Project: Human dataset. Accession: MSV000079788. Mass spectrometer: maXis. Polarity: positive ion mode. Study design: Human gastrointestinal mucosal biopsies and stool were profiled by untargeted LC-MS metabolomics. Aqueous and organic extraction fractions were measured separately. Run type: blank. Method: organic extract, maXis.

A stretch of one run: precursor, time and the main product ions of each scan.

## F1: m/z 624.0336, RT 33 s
393.9685 / 0.026
455.9854 / 0.025
475.9922 / 0.028
477.9883 / 0.053
540.0047 / 0.107
558.0145 / 0.032
622.0287 / 1.000
624.0312 / 0.024

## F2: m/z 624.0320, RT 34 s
393.9685 / 0.038
413.9749 / 0.023
415.9699 / 0.021
455.9861 / 0.027
475.9917 / 0.031
477.9877 / 0.048
540.0042 / 0.125
558.0148 / 0.041
622.0281 / 1.000
624.0327 / 0.024

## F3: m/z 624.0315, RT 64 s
393.9695 / 0.038
415.9714 / 0.028
455.9866 / 0.032
475.9916 / 0.033
477.9875 / 0.052
540.0047 / 0.123
558.0146 / 0.045
622.0285 / 1.000
624.0318 / 0.023

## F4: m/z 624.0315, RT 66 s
393.9695 / 0.038
415.9705 / 0.023
455.9871 / 0.024
475.9923 / 0.033
477.9884 / 0.054
540.0051 / 0.146
558.0154 / 0.046
622.0288 / 1.000

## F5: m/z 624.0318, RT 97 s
393.9691 / 0.032
413.9764 / 0.025
455.9855 / 0.023
475.9917 / 0.029
477.9887 / 0.060
540.0037 / 0.135
558.0147 / 0.048
622.0287 / 1.000
624.0320 / 0.021

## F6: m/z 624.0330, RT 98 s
393.9696 / 0.031
415.9716 / 0.026
455.9867 / 0.024
475.9932 / 0.033
477.9884 / 0.053
540.0051 / 0.137
558.0156 / 0.047
622.0292 / 1.000
624.0352 / 0.027

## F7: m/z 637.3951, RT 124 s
95.0609 / 0.026
113.0605 / 0.030
129.9709 / 0.030
205.1691 / 0.029
268.1871 / 0.029
277.0998 / 0.030
285.9831 / 0.039
327.1940 / 0.027
349.1865 / 0.032
371.1778 / 0.040
379.1515 / 0.027
402.1840 / 0.029
427.2841 / 0.034
429.2586 / 0.027
437.2897 / 0.028
456.4797 / 0.027
468.1971 / 0.070
469.2072 / 1.000
470.2107 / 0.268
470.2904 / 0.033
471.2089 / 0.134
472.2190 / 0.028
500.9337 / 0.030
531.1396 / 0.027
562.0649 / 0.027
587.4974 / 0.034
613.3308 / 0.029
637.3957 / 0.053

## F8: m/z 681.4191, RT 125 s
148.9872 / 0.037
150.0518 / 0.030
158.9632 / 0.026
184.9943 / 0.028
242.1177 / 0.028
258.9673 / 0.026
295.9207 / 0.030
309.2461 / 0.032
322.1224 / 0.035
341.2460 / 0.026
352.0898 / 0.031
387.1433 / 0.027
471.7588 / 0.031
478.8226 / 0.032
479.2007 / 0.027
493.2180 / 0.033
511.0075 / 0.026
512.2323 / 0.060
513.2332 / 1.000
514.2360 / 0.220
515.2348 / 0.109
516.2396 / 0.028
517.1324 / 0.032
546.7694 / 0.028
591.4165 / 0.034
622.0363 / 0.049
679.4680 / 0.034
681.4174 / 0.115

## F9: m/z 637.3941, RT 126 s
103.0358 / 0.041
121.0948 / 0.035
145.0992 / 0.036
168.0749 / 0.045
170.1014 / 0.038
185.1592 / 0.048
202.0716 / 0.037
237.0318 / 0.043
241.0547 / 0.038
277.0946 / 0.036
288.1553 / 0.037
305.1801 / 0.040
328.1654 / 0.042
331.1682 / 0.041
335.1266 / 0.044
361.8051 / 0.037
377.3420 / 0.044
414.7220 / 0.040
419.2278 / 0.069
421.0489 / 0.045
467.1954 / 0.060
468.1967 / 0.051
469.2071 / 1.000
469.3224 / 0.051
470.2082 / 0.151
478.9747 / 0.037
496.5432 / 0.035
635.4300 / 0.043

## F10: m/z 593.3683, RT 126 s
125.0309 / 0.053
143.0354 / 0.044
180.1197 / 0.041
189.0309 / 0.040
239.0378 / 0.043
274.2167 / 0.040
283.1462 / 0.043
285.1902 / 0.039
287.1911 / 0.053
293.8622 / 0.040
297.8180 / 0.044
323.9694 / 0.041
352.2128 / 0.039
354.1404 / 0.040
375.1986 / 0.192
376.2038 / 0.039
385.0418 / 0.042
423.1785 / 0.051
424.1766 / 0.189
425.1800 / 1.000
425.2529 / 0.067
425.4164 / 0.056
426.1838 / 0.283
427.1731 / 0.097
474.7771 / 0.044
560.3129 / 0.051
590.8605 / 0.043
591.4031 / 0.101

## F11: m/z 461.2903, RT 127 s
119.0821 / 0.029
123.1178 / 0.031
130.0388 / 0.032
154.1481 / 0.039
186.0815 / 0.049
193.0173 / 0.036
201.1147 / 0.037
204.9697 / 0.035
220.0855 / 0.031
229.8944 / 0.028
248.2930 / 0.028
251.7314 / 0.031
263.0662 / 0.029
270.2482 / 0.030
280.1668 / 0.029
287.0361 / 0.032
291.0882 / 0.055
292.0948 / 0.099
293.0347 / 0.042
293.1031 / 1.000
294.1060 / 0.229
295.1080 / 0.057
317.7915 / 0.029
335.2320 / 0.030
359.1518 / 0.031
360.2112 / 0.035
367.1559 / 0.037
459.3344 / 0.052

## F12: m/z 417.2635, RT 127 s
125.0686 / 0.080
127.0370 / 0.073
131.0063 / 0.087
135.0782 / 0.065
144.0666 / 0.067
166.9480 / 0.068
168.0929 / 0.069
173.9626 / 0.073
180.9930 / 0.057
191.1084 / 0.076
198.0790 / 0.065
204.1083 / 0.068
225.9093 / 0.063
248.0746 / 0.119
249.0753 / 1.000
250.0399 / 0.082
250.0770 / 0.115
250.1539 / 0.065
252.1479 / 0.064
255.8315 / 0.062
265.0704 / 0.065
303.1346 / 0.064
306.1876 / 0.065
349.8106 / 0.063
361.2381 / 0.076
398.1282 / 0.060
415.2463 / 0.062
415.2998 / 0.225

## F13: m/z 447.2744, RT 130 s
102.0675 / 0.126
130.0932 / 0.102
150.0809 / 0.099
158.0122 / 0.105
168.9931 / 0.103
177.1107 / 0.173
191.8481 / 0.119
196.2145 / 0.154
210.0839 / 0.103
218.0994 / 0.097
221.1348 / 0.119
224.0012 / 0.100
232.0726 / 0.099
233.0820 / 0.100
246.8636 / 0.099
267.1072 / 0.100
289.1616 / 0.138
295.8795 / 0.105
310.8596 / 0.126
311.9047 / 0.111
317.0158 / 0.100
350.0374 / 0.095
376.2306 / 0.100
390.3187 / 0.344
423.2787 / 0.097
445.1852 / 0.097
445.3078 / 0.455
447.2773 / 1.000

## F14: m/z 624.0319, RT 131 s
393.9692 / 0.045
413.9742 / 0.021
415.9688 / 0.024
455.9875 / 0.028
475.9912 / 0.032
477.9884 / 0.046
540.0048 / 0.122
541.0098 / 0.021
558.0153 / 0.041
622.0290 / 1.000
624.0327 / 0.027

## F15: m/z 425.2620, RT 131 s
93.0693 / 0.285
113.0626 / 0.305
133.0950 / 0.345
145.9192 / 0.310
149.1327 / 0.340
160.9921 / 0.425
181.0331 / 0.355
181.9812 / 0.290
185.1591 / 0.345
192.1566 / 0.305
213.8810 / 0.300
215.0889 / 1.000
217.1033 / 0.680
230.8508 / 0.295
233.1276 / 0.285
259.1207 / 0.285
275.8352 / 0.295
299.9417 / 0.360
303.1519 / 0.285
319.0790 / 0.300
319.2318 / 0.285
320.9459 / 0.305
325.0650 / 0.350
333.0955 / 0.315
341.0879 / 0.310
389.2422 / 0.320
415.2402 / 0.380
423.2754 / 0.560

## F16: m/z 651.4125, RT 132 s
133.0845 / 0.011
177.1135 / 0.008
210.9644 / 0.006
252.1010 / 0.005
279.1100 / 0.005
387.3608 / 0.006
496.6022 / 0.005
518.4452 / 0.005
651.4127 / 1.000

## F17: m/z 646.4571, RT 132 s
111.0316 / 0.137
127.1472 / 0.229
131.0692 / 0.174
133.0824 / 1.000
171.1720 / 0.219
177.1073 / 0.648
178.1228 / 0.160
187.1672 / 0.133
188.1038 / 0.166
195.1117 / 0.200
195.9455 / 0.174
203.0060 / 0.135
215.1924 / 0.507
221.1321 / 0.346
252.1420 / 0.149
267.1887 / 0.135
370.7247 / 0.157
411.8108 / 0.137
432.7311 / 0.133
441.2369 / 0.139
453.3413 / 0.145
500.7214 / 0.139
629.4343 / 0.425
630.4374 / 0.207
643.3853 / 0.507
643.4805 / 0.190
644.3868 / 1.000
644.9335 / 0.160

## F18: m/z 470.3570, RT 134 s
117.0893 / 0.079
127.1443 / 0.145
133.0833 / 0.365
151.0921 / 0.135
157.0081 / 0.075
171.1697 / 0.079
177.1087 / 0.290
183.0672 / 0.074
216.1933 / 0.131
221.1314 / 0.124
239.9023 / 0.084
251.0416 / 0.075
259.2222 / 0.088
262.0989 / 0.081
265.1618 / 0.114
294.1484 / 0.075
312.9831 / 0.079
321.0488 / 0.093
327.1888 / 0.124
332.9897 / 0.085
333.1772 / 0.111
333.2436 / 0.080
361.1389 / 0.085
396.6765 / 0.085
453.3247 / 0.134
467.2852 / 1.000
468.2858 / 0.946
468.3687 / 0.113

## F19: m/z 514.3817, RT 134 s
103.9372 / 0.032
113.0282 / 0.030
117.0877 / 0.034
132.9671 / 0.032
133.0827 / 0.054
155.0936 / 0.040
174.9062 / 0.032
177.1111 / 0.054
194.0137 / 0.033
215.2023 / 0.045
244.1022 / 0.033
265.1553 / 0.032
289.0264 / 0.031
289.1512 / 0.031
313.9580 / 0.032
328.2008 / 0.042
357.2135 / 0.030
375.1893 / 0.033
399.0594 / 0.031
433.2027 / 0.033
449.7411 / 0.033
451.7668 / 0.034
507.5590 / 0.033
509.7288 / 0.033
511.3094 / 1.000
511.3926 / 0.042
512.3126 / 0.431
514.3891 / 0.033

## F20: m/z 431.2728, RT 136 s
94.0697 / 0.046
102.0643 / 0.038
128.9730 / 0.035
129.9613 / 0.040
133.0779 / 0.098
139.0803 / 0.034
144.0794 / 0.041
145.0935 / 0.036
161.0588 / 0.039
166.0795 / 0.060
177.1056 / 0.035
179.0308 / 0.035
205.8870 / 0.035
226.2046 / 0.034
274.7975 / 0.048
289.1446 / 0.052
308.2577 / 0.036
314.9983 / 0.034
316.9850 / 0.036
333.1681 / 0.049
333.2003 / 0.037
334.2315 / 0.036
347.1714 / 0.042
377.1962 / 0.050
429.2203 / 0.043
429.2561 / 0.051
429.4157 / 0.046
431.2728 / 1.000

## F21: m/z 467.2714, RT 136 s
113.0817 / 0.063
136.8809 / 0.049
143.0060 / 0.041
147.1117 / 0.044
157.9559 / 0.042
166.0795 / 0.040
177.1022 / 0.069
178.9868 / 0.052
179.0787 / 0.041
189.0368 / 0.039
196.9422 / 0.042
213.1720 / 0.069
219.0180 / 0.046
228.0739 / 0.044
234.8630 / 0.041
255.9261 / 0.045
261.1132 / 0.051
273.0736 / 0.044
274.0237 / 0.041
280.9472 / 0.044
295.0601 / 0.041
309.1343 / 0.039
309.8372 / 0.046
388.7894 / 0.041
397.1746 / 0.049
432.2295 / 0.039
432.2667 / 0.056
467.2703 / 1.000

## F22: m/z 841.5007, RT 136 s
133.0779 / 0.042
181.9818 / 0.029
314.9031 / 0.029
355.1463 / 0.034
360.9800 / 0.033
391.0856 / 0.030
421.1844 / 0.028
426.0617 / 0.031
431.7048 / 0.031
441.1559 / 0.039
441.8116 / 0.031
488.2014 / 0.028
491.2762 / 0.028
504.9442 / 0.031
507.2158 / 0.030
508.0219 / 0.028
515.2878 / 0.030
541.5825 / 0.028
555.7130 / 0.029
665.4077 / 0.029
667.6025 / 0.028
709.4327 / 0.038
709.4901 / 0.046
710.4282 / 0.047
820.5418 / 0.028
825.2517 / 0.029
839.4175 / 0.048
841.5008 / 1.000

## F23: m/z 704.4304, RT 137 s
117.0760 / 0.098
118.0794 / 0.113
131.0544 / 0.098
133.0708 / 0.565
135.0896 / 0.087
141.1449 / 0.117
161.0967 / 0.085
175.0743 / 0.138
177.0922 / 0.567
185.1660 / 0.165
221.1118 / 0.250
229.1888 / 0.267
230.1927 / 0.101
273.2070 / 0.206
273.2404 / 0.066
309.1499 / 0.075
344.7281 / 0.072
353.1769 / 0.159
467.2921 / 0.068
493.1106 / 0.071
550.6105 / 0.067
650.7559 / 0.070
687.4090 / 0.196
688.4037 / 0.086
701.3596 / 1.000
701.8489 / 0.076
702.3641 / 0.753
704.4257 / 0.102

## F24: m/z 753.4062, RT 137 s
133.0821 / 0.023
147.0976 / 0.023
171.0910 / 0.027
173.9367 / 0.029
189.1424 / 0.023
305.1157 / 0.023
340.0534 / 0.022
351.2092 / 0.022
361.0932 / 0.022
368.1299 / 0.025
384.0178 / 0.025
421.7129 / 0.025
434.0348 / 0.023
456.9478 / 0.023
483.9331 / 0.028
505.1983 / 0.022
549.3193 / 0.023
569.2827 / 0.030
569.8946 / 0.027
582.2650 / 0.027
621.3435 / 0.057
659.4351 / 0.023
662.3221 / 0.023
663.0180 / 0.023
672.0925 / 0.023
694.8370 / 0.023
751.3118 / 0.032
753.4059 / 1.000

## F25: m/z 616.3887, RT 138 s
117.0762 / 0.151
131.0568 / 0.130
133.0706 / 1.000
134.0737 / 0.236
141.1469 / 0.173
161.1010 / 0.097
175.0795 / 0.061
177.0912 / 0.804
178.0957 / 0.065
185.1690 / 0.221
195.0987 / 0.087
221.1128 / 0.185
229.1902 / 0.353
265.1329 / 0.140
273.2080 / 0.166
309.1515 / 0.072
327.1660 / 0.077
328.2092 / 0.061
353.1740 / 0.064
413.9283 / 0.065
459.2233 / 0.157
555.3521 / 0.086
599.3643 / 0.261
600.3804 / 0.090
613.3212 / 0.414
614.3251 / 0.237
614.6121 / 0.062
616.3942 / 0.076

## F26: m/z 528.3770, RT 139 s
113.0173 / 0.051
117.0823 / 0.146
131.0635 / 0.055
133.0775 / 1.000
134.0824 / 0.104
141.1551 / 0.081
157.0393 / 0.052
168.0308 / 0.051
177.1012 / 0.608
185.1784 / 0.191
195.1073 / 0.143
221.1280 / 0.055
229.2022 / 0.162
243.1829 / 0.063
249.0202 / 0.052
273.2192 / 0.079
283.1558 / 0.091
284.1656 / 0.057
309.1697 / 0.072
371.2041 / 0.203
372.2848 / 0.058
373.2097 / 0.051
411.8511 / 0.051
421.9528 / 0.051
473.9852 / 0.058
511.3536 / 0.131
525.3049 / 0.457
526.3065 / 0.266

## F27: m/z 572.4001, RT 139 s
129.0104 / 0.040
133.0771 / 0.203
134.0817 / 0.059
135.0830 / 0.042
141.1518 / 0.067
166.0757 / 0.041
177.0991 / 0.088
177.1356 / 0.061
185.1781 / 0.066
212.0431 / 0.054
213.1689 / 0.040
213.1966 / 0.050
229.1981 / 0.064
291.0767 / 0.058
293.2069 / 0.041
324.1494 / 0.040
328.2312 / 0.040
359.1669 / 0.053
415.2216 / 0.043
447.2042 / 0.062
461.2451 / 0.040
505.2891 / 0.049
511.3436 / 0.044
555.3718 / 0.063
556.3881 / 0.050
569.3278 / 1.000
569.4757 / 0.073
570.3306 / 0.572

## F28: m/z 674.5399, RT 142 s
113.1395 / 0.065
117.0982 / 0.194
131.0777 / 0.079
133.0930 / 1.000
134.0977 / 0.122
135.1069 / 0.091
155.1877 / 0.443
161.1247 / 0.126
175.1095 / 0.119
177.1211 / 0.855
178.1245 / 0.058
179.1344 / 0.088
199.2166 / 0.342
221.1496 / 0.180
243.2424 / 0.273
244.2515 / 0.059
246.1246 / 0.052
265.1777 / 0.091
287.2722 / 0.301
309.2085 / 0.085
327.2284 / 0.055
459.3016 / 0.074
503.3324 / 0.141
657.5104 / 0.231
658.5156 / 0.065
671.4629 / 0.155
672.4743 / 0.083
674.5367 / 0.290

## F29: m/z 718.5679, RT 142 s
89.0655 / 0.122
103.0433 / 0.171
113.1388 / 0.064
117.0961 / 0.142
129.0887 / 0.074
133.0927 / 1.000
155.1871 / 0.191
175.1022 / 0.085
177.1218 / 0.254
195.1350 / 0.059
199.2139 / 0.098
221.1498 / 0.144
243.2436 / 0.360
244.2556 / 0.063
265.1788 / 0.084
271.1457 / 0.066
287.2715 / 0.107
293.1695 / 0.065
313.1971 / 0.062
325.7028 / 0.066
371.9408 / 0.064
465.0464 / 0.062
552.4513 / 0.067
595.4768 / 0.060
701.5330 / 0.149
715.4976 / 0.996
716.4974 / 0.294
718.5628 / 0.152

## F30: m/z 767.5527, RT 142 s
107.0959 / 0.030
133.0940 / 0.045
175.9966 / 0.032
243.9837 / 0.037
244.0520 / 0.030
280.1720 / 0.032
282.1019 / 0.030
309.7380 / 0.032
320.1125 / 0.038
329.2064 / 0.032
330.0654 / 0.030
340.1889 / 0.034
355.1738 / 0.037
377.2076 / 0.034
442.3614 / 0.031
446.8127 / 0.032
502.0776 / 0.029
542.4747 / 0.034
570.3677 / 0.029
576.1886 / 0.029
588.9172 / 0.029
610.9975 / 0.030
635.4647 / 0.129
679.4842 / 0.034
679.4980 / 0.032
750.9822 / 0.034
765.5402 / 0.029
767.5520 / 1.000
